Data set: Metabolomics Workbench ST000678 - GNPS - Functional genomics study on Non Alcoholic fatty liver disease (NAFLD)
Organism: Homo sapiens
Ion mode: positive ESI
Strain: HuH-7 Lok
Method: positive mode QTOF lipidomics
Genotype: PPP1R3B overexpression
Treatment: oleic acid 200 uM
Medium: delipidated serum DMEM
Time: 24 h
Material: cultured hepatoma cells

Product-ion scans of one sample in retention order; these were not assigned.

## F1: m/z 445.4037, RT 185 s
(59.0625, 999)
(60.0657, 158)
(102.1270, 53)
(121.0997, 41)
(185.1197, 73)
(186.1178, 91)
(301.1448, 51)
(333.1097, 46)
(362.1735, 97)
(385.2381, 164)
(385.2512, 50)
(427.3587, 53)
(428.3265, 61)
(428.3849, 142)
(429.0880, 61)

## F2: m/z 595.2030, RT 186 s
(59.0633, 260)
(133.0867, 41)
(317.1130, 871)
(475.1950, 44)
(475.2766, 59)
(534.8373, 47)
(535.1125, 63)
(535.1312, 47)
(535.1629, 47)
(535.2177, 63)
(535.2659, 47)
(535.3058, 78)
(551.2709, 79)
(593.4504, 49)
(595.2076, 999)

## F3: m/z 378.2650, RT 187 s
(89.0578, 84)
(100.1119, 999)
(151.0980, 270)
(255.9815, 166)
(256.9651, 296)
(257.9654, 148)
(279.0983, 270)
(295.1565, 79)
(296.9998, 159)
(337.2670, 42)
(343.2864, 43)
(343.3139, 171)
(361.3382, 571)
(361.3489, 88)
(378.2601, 969)

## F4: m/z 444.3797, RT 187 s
(59.0625, 264)
(71.0862, 23)
(88.1092, 35)
(185.1174, 194)
(309.2108, 114)
(310.2129, 447)
(324.2271, 50)
(328.2341, 59)
(383.2393, 36)
(384.2496, 118)
(427.2765, 29)
(427.3680, 171)
(444.3800, 999)

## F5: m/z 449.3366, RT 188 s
(59.0623, 236)
(104.9900, 30)
(315.2180, 34)
(367.2838, 271)
(375.2437, 40)
(389.2621, 60)
(403.2753, 34)
(449.3311, 999)

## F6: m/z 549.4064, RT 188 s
(59.0636, 77)
(119.0834, 127)
(120.0936, 31)
(133.0714, 19)
(263.1187, 104)
(271.2869, 41)
(367.2702, 43)
(398.1962, 45)
(491.2969, 37)
(532.2664, 376)
(532.2997, 147)
(540.9055, 65)
(549.4054, 999)

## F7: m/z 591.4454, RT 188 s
(59.0630, 140)
(88.1138, 18)
(119.0883, 23)
(120.0890, 26)
(161.1303, 24)
(263.1285, 23)
(383.1951, 19)
(531.2385, 110)
(573.4467, 46)
(574.3239, 256)
(574.4042, 80)
(574.4205, 57)
(591.4437, 999)

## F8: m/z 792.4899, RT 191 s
(59.0634, 23)
(184.0734, 51)
(447.2303, 17)
(448.3217, 42)
(486.3461, 25)
(493.3809, 27)
(493.4387, 11)
(607.5606, 17)
(615.5080, 10)
(617.5161, 10)
(732.4968, 34)
(732.5208, 17)
(734.4943, 13)
(734.5886, 11)
(756.5032, 15)
(756.5425, 11)
(757.4357, 11)
(774.5286, 91)
(774.5659, 79)
(774.5948, 67)
(775.5746, 11)
(792.4908, 999)

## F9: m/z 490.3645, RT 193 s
(59.0644, 12)
(100.1107, 26)
(145.0854, 6)
(149.0262, 25)
(205.9789, 7)
(206.0710, 15)
(252.2650, 50)
(307.2620, 37)
(313.2722, 28)
(328.2089, 38)
(389.2473, 36)
(430.2900, 11)
(437.3217, 11)
(455.3386, 111)
(455.3627, 21)
(473.3229, 34)
(473.3900, 51)
(490.3578, 999)

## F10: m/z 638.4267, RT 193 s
(59.0621, 141)
(157.0840, 6)
(337.0149, 15)
(338.0285, 11)
(339.2921, 7)
(523.4833, 8)
(526.1741, 19)
(526.2053, 12)
(581.2260, 9)
(582.2343, 62)
(582.2692, 9)
(603.3435, 6)
(603.5161, 12)
(603.5356, 9)
(603.5615, 12)
(621.2901, 6)
(621.3120, 33)
(621.3373, 9)
(621.4689, 9)
(638.4245, 999)

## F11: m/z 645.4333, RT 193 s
(301.0744, 71)
(301.1403, 999)
(367.2858, 99)
(481.2397, 43)

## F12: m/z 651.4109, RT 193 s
(59.0630, 72)
(293.2335, 64)
(307.2459, 48)
(325.2533, 19)
(345.2224, 45)
(367.2816, 152)
(399.2991, 211)
(591.4987, 25)
(595.2720, 42)
(633.5259, 34)
(633.5678, 26)
(651.4125, 999)

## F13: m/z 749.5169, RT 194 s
(367.2886, 51)
(391.2183, 52)
(405.2284, 82)
(405.2921, 254)
(405.3190, 44)
(465.2483, 185)
(615.4662, 125)
(629.4780, 317)
(689.5021, 947)
(707.5053, 56)
(749.5240, 999)

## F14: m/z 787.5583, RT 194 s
(184.0724, 85)
(309.2072, 226)
(383.2327, 47)
(401.2559, 77)
(443.2679, 999)
(503.1935, 43)
(653.5124, 103)
(667.5092, 279)
(727.4197, 55)
(727.4703, 59)
(727.5204, 189)
(727.5481, 258)

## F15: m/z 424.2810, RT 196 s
(237.1488, 92)
(323.2263, 999)
(364.2521, 49)
(383.2521, 144)
(383.2877, 48)
(424.2823, 220)

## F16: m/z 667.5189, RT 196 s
(309.2121, 151)
(323.2259, 261)
(383.2457, 66)
(607.4963, 380)
(650.4885, 36)
(667.5129, 999)

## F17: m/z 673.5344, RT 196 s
(329.2432, 999)
(367.2830, 208)
(389.2574, 97)
(613.5071, 327)
(631.5040, 47)
(673.5341, 926)

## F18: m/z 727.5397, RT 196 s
(309.2118, 129)
(323.2236, 170)
(383.2445, 51)
(443.2664, 122)
(607.4991, 230)
(664.4445, 53)
(667.5171, 999)
(727.5306, 92)

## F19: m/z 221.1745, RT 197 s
(67.0584, 187)
(119.0841, 999)
(136.0877, 801)
(161.0263, 581)
(203.1723, 979)
(221.1769, 681)

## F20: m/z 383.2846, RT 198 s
(301.1392, 523)
(323.2257, 999)
(365.3188, 51)
(366.2957, 125)

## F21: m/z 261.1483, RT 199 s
(59.0628, 104)
(98.9748, 999)
(99.9796, 262)
(141.0374, 40)
(158.9956, 170)
(159.0374, 340)
(159.9665, 171)
(159.9961, 128)
(200.0138, 95)
(219.0576, 50)
(219.1307, 150)
(244.1297, 53)
(244.1821, 158)

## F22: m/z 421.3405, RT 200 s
(59.0629, 501)
(67.0534, 70)
(125.1364, 71)
(143.1174, 140)
(147.1285, 52)
(196.2016, 119)
(231.0182, 162)
(298.0134, 73)
(305.0855, 111)
(312.2737, 56)
(338.9626, 118)
(339.1906, 118)
(358.2723, 121)
(361.1459, 81)
(386.2969, 947)
(386.3296, 125)
(386.3634, 167)
(404.2676, 43)
(404.3105, 999)

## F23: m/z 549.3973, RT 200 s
(59.0622, 88)
(119.0836, 51)
(120.0911, 14)
(133.0875, 25)
(173.1565, 11)
(243.1042, 13)
(289.2536, 11)
(317.1013, 35)
(328.2554, 12)
(488.3119, 11)
(489.2265, 15)
(489.2512, 34)
(489.2606, 36)
(491.4108, 11)
(531.4032, 11)
(532.2775, 272)
(532.3635, 19)
(540.4130, 19)
(540.9003, 19)
(540.9100, 46)
(540.9376, 28)
(549.4043, 999)

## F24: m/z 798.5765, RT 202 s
(136.0420, 52)
(391.2848, 179)
(408.2937, 999)
(798.5681, 191)

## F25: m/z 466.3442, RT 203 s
(59.0629, 361)
(121.1046, 19)
(136.0479, 20)
(302.1403, 30)
(324.2159, 19)
(324.2324, 44)
(384.2624, 21)
(406.2238, 35)
(406.2383, 28)
(406.2605, 68)
(408.2945, 415)
(425.2840, 22)
(425.3363, 58)
(466.3466, 999)

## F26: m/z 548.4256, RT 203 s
(59.0504, 66)
(117.0905, 57)
(119.0838, 166)
(119.0918, 63)
(173.1556, 34)
(175.1416, 26)
(233.1770, 50)
(397.1949, 59)
(405.3307, 53)
(411.1798, 93)
(430.2626, 54)
(488.2569, 72)
(488.3006, 58)
(489.2554, 181)
(507.2536, 29)
(531.2722, 575)
(531.3094, 98)
(531.3921, 234)
(539.9194, 306)
(548.4243, 999)

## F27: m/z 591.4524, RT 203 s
(59.0618, 694)
(177.1079, 123)
(405.1560, 93)
(409.2888, 281)
(442.3112, 195)
(574.4050, 999)

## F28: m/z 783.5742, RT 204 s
(393.2977, 999)
(413.2662, 487)
(783.5667, 574)

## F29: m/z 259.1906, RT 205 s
(98.9743, 411)
(158.0122, 999)
(173.1368, 129)
(200.1253, 69)
(242.1102, 153)

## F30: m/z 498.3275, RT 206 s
(88.1116, 8)
(148.0366, 164)
(177.0844, 15)
(248.2302, 39)
(301.1349, 7)
(337.1106, 8)
(344.9297, 14)
(356.9786, 8)
(372.9688, 48)
(399.3880, 8)
(431.3947, 7)
(438.2530, 7)
(445.3631, 21)
(445.3763, 22)
(445.4056, 9)
(457.2744, 11)
(463.3845, 125)
(481.3368, 9)
(498.3296, 999)
